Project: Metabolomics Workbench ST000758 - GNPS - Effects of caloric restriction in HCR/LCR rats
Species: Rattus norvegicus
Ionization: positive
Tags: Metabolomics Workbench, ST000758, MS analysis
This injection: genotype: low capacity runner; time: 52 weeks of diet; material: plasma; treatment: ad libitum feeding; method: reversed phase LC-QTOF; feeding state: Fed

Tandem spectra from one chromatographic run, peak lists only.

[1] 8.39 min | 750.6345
ProductMz	161.1345	301.2167	369.3502	383.3665	397.3816	398.3840	399.3877	451.3410	697.5866	715.5720	715.6021	733.5885
I(rel)	4	8	38	18	100	5	5	5	22	7	12	8

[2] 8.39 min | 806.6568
ProductMz	88.1132	88.1238	102.1295	184.0743	369.3501	369.3676	397.3822	481.3565	505.3573	505.3817	506.3892	507.3681	509.3893	515.4100	532.4026	533.3985	575.4895	577.5177	579.5400	603.5348	746.5271	746.5745	746.6179	771.6313	771.6770	788.6000	789.6416	806.6550
I(rel)	2	1	2	3	2	1	1	1	1	1	2	12	1	1	1	3	1	2	1	8	1	1	1	7	1	1	4	100

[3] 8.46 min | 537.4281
ProductMz	243.2130	369.3513	537.4324
I(rel)	6	100	13

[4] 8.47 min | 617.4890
ProductMz	119.0867	147.1192	161.1283	175.1437	217.2108	369.3500	369.3778	582.5396	582.5717	617.4905
I(rel)	8	4	7	9	5	100	20	65	4	63

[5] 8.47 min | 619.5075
ProductMz	369.3590	370.3544	397.3808
I(rel)	5	14	100

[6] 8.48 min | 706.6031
ProductMz	59.0631	147.1152	161.1328	179.1785	259.2446	264.2691	288.2790	301.2155	302.2180	319.2290	320.2296	321.2438	337.2365	338.2300	367.3356	369.3530	370.3534	371.3609	630.6182	647.5298	688.5696	689.5704	689.5980
I(rel)	35	11	4	5	9	15	4	17	10	23	15	9	11	6	6	100	90	26	16	6	4	37	12

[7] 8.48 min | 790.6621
ProductMz	88.1131	184.0740	313.2756	369.3542	397.3827	422.2679	489.3583	491.3721	503.3694	517.3862	551.4993	551.5186	577.5187	605.5438	773.6253	788.1096	790.6588
I(rel)	7	4	1	1	1	1	2	6	1	13	2	1	4	1	15	1	100

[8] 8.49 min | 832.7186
ProductMz	184.0734	185.0775	186.0768	369.3546	375.1687	515.4194	533.4011	535.4212	559.3958	559.4374	575.4914	577.5192	772.5709	772.6157	773.4984	797.6620	814.5390	814.5703	815.6248	815.6643	830.0701	832.7144
I(rel)	12	4	3	1	1	1	1	1	1	1	1	3	1	2	1	4	1	2	1	4	1	100

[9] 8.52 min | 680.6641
ProductMz	161.1312	277.2149	295.2263	369.3511	495.2647	551.3264	607.3884	662.6361	663.4532	663.5702	680.6592
I(rel)	4	6	22	100	14	10	13	8	42	39	26

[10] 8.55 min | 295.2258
ProductMz	69.0742	91.0557	125.1013	133.1051	135.1151	147.1218	151.1115	161.1328	179.1400	201.0406	277.2182	295.2219
I(rel)	13	11	17	20	5	5	48	10	37	39	100	89

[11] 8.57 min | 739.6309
ProductMz	59.0632	161.1326	369.3508	370.3544	704.5680	739.6263
I(rel)	9	1	25	28	2	100

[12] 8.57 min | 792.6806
ProductMz	88.1134	369.3542	491.3703	493.3856	495.3997	519.4030	577.5168	603.5328	775.6359	792.6751
I(rel)	12	1	7	25	5	11	4	13	4	100

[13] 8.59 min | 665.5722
ProductMz	147.1143	148.1210	161.1358	162.1376	215.1738	220.2100	244.2146	247.2425	258.2277	277.2161	288.2749	295.2262	296.2293	369.3520	370.3543	371.3583	478.4497	479.4479	479.4696	550.4501	551.4897	609.4017	630.5286	647.5583	647.5816	647.6426	648.5421	665.5728
I(rel)	2	3	2	4	2	3	2	2	2	4	2	8	10	24	39	33	6	2	2	2	2	2	5	7	3	9	4	100

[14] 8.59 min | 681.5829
ProductMz	161.1316	241.2045	277.2164	278.2231	295.2234	296.2292	313.2350	369.3519	370.3537	495.2682	496.2731	552.3270	608.3879	663.5755	663.6183	664.4562	664.5718	681.5922
I(rel)	5	3	9	3	13	4	3	68	44	4	7	8	14	7	4	33	26	100

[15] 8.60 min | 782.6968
ProductMz	88.1140	102.1286	161.1312	184.0729	243.2073	319.2274	369.3513	370.3574	371.3582	397.3806	397.3950	481.3819	482.3502	482.3862	483.3847	509.3851	509.4131	551.5097	577.5274	579.5251	579.5366	606.5649	607.5049	607.5699	723.4805	729.6104	747.6370	765.6442
I(rel)	17	94	5	53	7	6	100	11	7	9	5	11	13	6	5	12	6	7	10	6	5	7	6	7	9	15	26	6

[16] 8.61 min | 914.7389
ProductMz	293.2116	369.3481	549.4894	561.4828	563.5083	577.5178	579.5398	587.5029	599.4859	615.4474	615.4810	617.4767	623.4641	627.4625	629.4734	631.4877	641.4720	655.4805	813.6926	854.6786	861.6938	879.6953	879.7339	896.7260	896.7503	897.7151	897.7769	914.7374
I(rel)	3	2	1	2	1	5	1	6	1	3	2	12	2	1	10	2	1	1	2	1	3	5	2	2	2	6	1	100

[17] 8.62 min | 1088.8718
ProductMz	295.2270	369.3501	663.5675	698.6068	1088.8689
I(rel)	11	88	20	100	31

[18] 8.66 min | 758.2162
ProductMz	147.0659	149.0448	184.0731	207.0318	221.0841	225.0431	266.9986	281.0513	295.1045	299.0618	326.9670	341.0178	355.0697	359.0294	369.3511	415.0355	429.0881	475.0036	503.1070	741.1906	755.7799	758.2188
I(rel)	1	1	6	1	3	1	1	12	1	3	1	6	5	1	2	5	8	1	12	1	1	100

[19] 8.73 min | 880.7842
ProductMz	277.2162	551.5005	589.4805	721.5947	827.7064	845.7188	863.6797
I(rel)	7	47	100	45	5	56	5

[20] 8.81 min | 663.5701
ProductMz	81.0717	147.1185	149.1358	159.1203	161.1338	175.1501	241.1945	262.2509	263.2599	277.2219	279.2358	295.2275	367.3359	369.3508	370.3581	393.3421	491.4599	495.2684	549.4628	551.3196	563.4928	607.3905	635.5853	645.5667	645.6335	646.5307	663.5659
I(rel)	1	1	1	1	2	1	1	2	2	1	1	4	2	26	2	1	3	2	5	3	3	1	1	15	16	2	100

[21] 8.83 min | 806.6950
ProductMz	88.1133	102.1285	184.0732	369.3550	479.3745	505.3882	507.4034	521.4371	533.4146	551.5046	577.5125	579.5276	589.4880	605.5483	631.5417	631.5718	788.6186	789.6544	789.6854	804.1395	806.6947
I(rel)	1	16	4	2	3	8	7	1	4	2	2	1	1	3	1	1	1	7	1	1	100

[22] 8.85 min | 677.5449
ProductMz	147.1157	175.1499	287.2729	291.2052	309.2119	369.3512	370.3446	383.3651	641.5777	645.4658	659.6127	659.6387	677.5422
I(rel)	6	6	4	4	10	100	6	5	4	4	4	6	37

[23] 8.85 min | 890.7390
ProductMz	293.2116	369.3497	563.5015	575.4949	577.5153	591.4590	605.4722	617.4755	619.4898	631.4874	855.7132	872.6914	873.7203	890.7367
I(rel)	7	4	22	1	2	21	12	17	2	27	8	2	13	100

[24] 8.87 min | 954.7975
ProductMz	293.2133	313.2734	503.3722	517.3898	575.4995	576.5013	577.5163	599.5177	601.5173	603.5313	605.4778	627.5329	629.4777	631.4911	637.4793	639.4952	655.4899	657.5065	663.4982	681.5053	901.7209	919.7305	937.7438
I(rel)	8	5	5	4	39	5	100	4	40	26	16	20	10	13	20	9	19	14	30	19	27	86	30

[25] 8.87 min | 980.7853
ProductMz	88.1142	339.2936	575.4987	579.5619	599.5001	601.5131	602.5148	603.5337	605.5408	627.5341	629.5453	661.4948	663.4949	665.5059	665.5266	681.4933	689.5121	702.5487	845.6407	887.7151	927.7338	927.7714	945.7517	962.7699	962.8711	963.7358	963.7838	980.7829
I(rel)	1	1	2	2	1	5	1	11	1	1	1	1	5	2	1	1	1	1	1	1	4	1	15	1	1	4	1	100

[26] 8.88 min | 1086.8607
ProductMz	293.2114	311.2216	369.3508	391.2831	679.5627	696.5907	1086.8615
I(rel)	17	20	100	4	32	61	45

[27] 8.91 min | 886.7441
ProductMz	571.4702	573.4863	575.4994	595.4700	851.7108	869.7120	886.7372
I(rel)	5	4	13	12	100	14	82

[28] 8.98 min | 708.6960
ProductMz	59.0626	88.1145	121.1026	311.2245	367.3353	368.3395	369.3421	370.3545	371.3540	372.3632	381.3490	386.3474	387.3482	397.3789	409.3338	411.3348	411.3576	435.3479	463.3844	563.4968	575.5011	603.5341	632.6359	650.6635	690.5967	691.5592	691.6021	708.6940
I(rel)	9	1	1	1	7	15	14	3	2	2	1	1	1	1	4	1	3	4	1	1	4	1	4	1	1	1	4	100

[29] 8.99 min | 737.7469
ProductMz	59.0626	88.1134	264.2697	369.3538	370.3546	383.3680	384.3712	614.6248	632.6339	650.6417	702.5738	702.6027	720.5861	735.4001	737.7452
I(rel)	4	30	3	5	5	18	25	2	19	8	2	2	3	1	100

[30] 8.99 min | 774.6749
ProductMz	88.1132	369.3567	397.3837	714.5418	756.6233	774.6686
I(rel)	26	3	3	2	1	100

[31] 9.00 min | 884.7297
ProductMz	277.2160	573.4858	575.5024	587.4641	589.4788	611.4683	613.4810	849.6923	867.7051	884.7252
I(rel)	9	22	15	22	14	22	23	5	100	84

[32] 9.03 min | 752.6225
ProductMz	74.0987	88.1129	301.2138	319.2280	369.3503	370.3547	371.3587	397.3810	398.3872	399.3941	685.5542	699.5970	703.5455	703.5797	711.3738	717.6158	734.6371
I(rel)	4	10	5	4	47	7	5	28	26	22	5	5	6	4	100	10	6

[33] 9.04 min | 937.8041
ProductMz	575.5012	576.5052	599.5004	600.5043	601.5167	602.5193	622.4882	646.4861	902.7269	920.7318
I(rel)	31	51	5	8	5	10	8	5	100	9

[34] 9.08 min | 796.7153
ProductMz	88.1126	175.1423	184.0748	369.3486	369.3618	397.3831	475.3652	495.4055	497.3482	509.4539	523.4175	523.4429	579.5255	625.5175	719.5931	747.4574	761.6426	778.6979
I(rel)	100	5	15	16	12	7	9	6	4	5	7	8	10	9	5	5	5	16

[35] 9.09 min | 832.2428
ProductMz	184.0739	207.0363	221.0836	267.0024	281.0518	295.1023	299.0608	326.9637	341.0252	355.0689	369.1261	369.3532	415.0334	429.0886	503.1097	575.5000	577.1307	815.6693	832.2332
I(rel)	1	1	3	1	5	1	2	1	3	19	1	1	2	3	4	1	1	1	100

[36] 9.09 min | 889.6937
ProductMz	574.4871	575.5011	576.5039	597.4839	598.4884	836.7120	854.7269
I(rel)	6	5	9	6	12	6	100

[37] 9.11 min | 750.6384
ProductMz	88.1133	369.3509	397.3824	701.5500	709.3798	715.5997
I(rel)	10	28	100	8	11	8

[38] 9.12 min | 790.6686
ProductMz	88.1135	102.1287	184.0755	369.3479	703.5749	772.6815	773.6685	788.1714	790.6657
I(rel)	10	11	1	1	1	1	1	1	100

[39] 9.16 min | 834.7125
ProductMz	184.0736	277.2163	369.3506	521.4523	523.4723	535.4371	549.4905	561.4503	577.5146	589.4827	817.6881	834.7115
I(rel)	4	9	6	5	21	10	4	40	7	31	84	100

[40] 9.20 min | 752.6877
ProductMz	88.1131	365.1528	366.1593	369.3512	397.3790	399.3921	750.2803	752.6866
I(rel)	31	1	1	4	3	1	2	100

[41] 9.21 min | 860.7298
ProductMz	277.2158	547.4717	549.4850	551.5027	561.4497	563.4670	587.4642	589.4808	615.4937	843.7025	860.7277
I(rel)	13	4	27	5	13	4	37	26	17	100	62

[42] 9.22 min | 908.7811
ProductMz	277.2141	467.3683	495.4045	507.4009	535.4341	549.4880	573.4852	575.5045	577.5132	578.5222	579.5310	589.4800	591.4924	606.4773	607.4880	609.5029	617.5116	634.5068	635.4611	635.5151	637.4821	749.6218	791.6709	855.7365	857.7372	873.7463	891.7072	908.7805
I(rel)	3	4	3	5	3	1	2	5	4	1	19	16	2	1	2	1	13	1	2	4	2	3	2	3	1	15	12	100

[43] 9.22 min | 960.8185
ProductMz	88.1131	561.4481	578.5164	579.5240	599.4978	601.5142	603.5314	605.5353	607.5574	613.4786	615.4960	625.5190	631.5633	639.4983	641.4985	642.5132	643.5251	661.4795	661.5177	663.4894	669.5405	801.6545	825.6875	907.7579	907.7886	911.7379	925.7736	943.7286
I(rel)	8	8	6	9	5	27	20	6	7	8	37	10	26	8	8	5	37	16	5	12	7	23	6	16	5	6	85	100

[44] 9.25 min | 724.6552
ProductMz	59.0639	88.1130	109.0990	205.1888	243.2111	293.2100	296.2187	303.2249	321.2398	367.3465	368.3512	369.3518	369.3805	370.3526	371.3572	372.3572	397.3845	647.5891	664.5583	664.6548	689.5634	707.5898	707.6258	722.3423
I(rel)	33	100	5	4	5	5	5	5	14	5	5	92	5	43	35	12	31	7	71	13	8	29	6	6

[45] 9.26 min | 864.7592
ProductMz	261.2198	551.5006	573.4852	575.4993	577.5173	591.4933	811.7122	829.7247	847.7263	864.7581
I(rel)	14	33	60	6	5	5	10	100	6	57

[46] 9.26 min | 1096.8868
ProductMz	303.2325	367.3360	369.3513	391.2854	671.5748	706.6096	1096.8842
I(rel)	7	8	100	9	52	42	31

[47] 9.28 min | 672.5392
ProductMz	161.1325	303.2326	304.2355	367.3338	368.3379	369.3513	370.3551
I(rel)	5	9	6	5	6	78	100

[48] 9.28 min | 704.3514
ProductMz	301.2157	319.2268	369.3513	370.3545	687.5670
I(rel)	5	23	100	4	38

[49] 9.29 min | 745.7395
ProductMz	88.1135	369.3542	383.3654	384.3698	745.7399
I(rel)	69	3	4	5	100

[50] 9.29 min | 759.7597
ProductMz	102.1288	184.0736	185.0769	369.3529	370.3582	699.5575	759.7565
I(rel)	100	57	8	6	6	4	79

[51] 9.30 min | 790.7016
ProductMz	88.1136	102.1292	184.0737
I(rel)	59	100	5
